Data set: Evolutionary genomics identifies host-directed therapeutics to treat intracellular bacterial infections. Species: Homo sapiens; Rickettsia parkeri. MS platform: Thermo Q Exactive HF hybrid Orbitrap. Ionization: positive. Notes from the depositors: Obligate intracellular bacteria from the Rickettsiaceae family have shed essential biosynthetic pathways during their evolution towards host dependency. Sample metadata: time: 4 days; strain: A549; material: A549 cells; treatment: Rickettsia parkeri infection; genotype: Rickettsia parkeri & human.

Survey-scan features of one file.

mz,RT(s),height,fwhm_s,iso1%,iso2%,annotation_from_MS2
137.0457,296,1.3e8,3,0,-,
189.1233,296,1.4e7,4,9,-,
703.5745,296,7.3e6,9,44,11,
112.1121,296,6.2e6,15,8,-,C7H14N+
102.1277,296,5.5e6,3,-,-,C6H16N+
138.0491,297,7.2e6,12,3,-,
159.0277,297,5.4e6,19,6,-,
404.1423,298,8.7e6,11,16,-,
167.0927,298,3.5e6,13,8,-,C7H11N4O+
268.1038,299,1.1e8,17,11,1,Adenosine; C10H13N5O4 [M+H]+
104.0706,299,6.4e6,4,-,-,
136.0618,299,6.1e6,9,7,-,C5H6N5+
114.0662,301,3.5e6,4,-,-,
118.0651,301,5.8e6,25,-,-,
100.1121,301,5.4e6,3,-,-,Cyclohexylamine; C6H13N [M+H]+
74.0964,302,5.9e6,17,-,-,
104.1069,303,6.5e7,1,-,-,C5H14NO+
158.0270,304,2.9e6,38,-,-,
102.1277,304,6.1e6,7,-,-,C6H16N+
86.0964,305,2.7e6,5,7,-,
113.1635,305,9.9e6,2,-,-,
189.1233,306,8.9e6,5,9,2,
104.1025,306,5.2e6,2,-,-,
104.1069,308,1.0e9,4,7,-,C5H14NO+
113.1635,309,1.7e7,4,5,-,
104.1069,310,1.3e9,6,6,-,
105.1041,310,4.9e6,9,-,-,
141.9586,310,3.5e6,24,-,-,
84.0808,310,3.3e6,14,-,-,
104.1027,312,1.0e7,7,-,-,
104.1110,312,9.7e6,4,4,18,
104.0881,312,3.6e6,7,-,-,
104.1003,312,2.7e6,5,-,-,
104.1267,313,3.3e6,2,-,-,
302.1960,314,1.0e7,3,19,3,
703.5745,314,9.7e6,4,42,12,
494.3239,315,9.0e6,6,26,-,
524.3713,315,4.5e6,6,29,5,
74.0964,317,5.6e6,3,-,-,
90.0550,317,5.2e6,7,-,-,
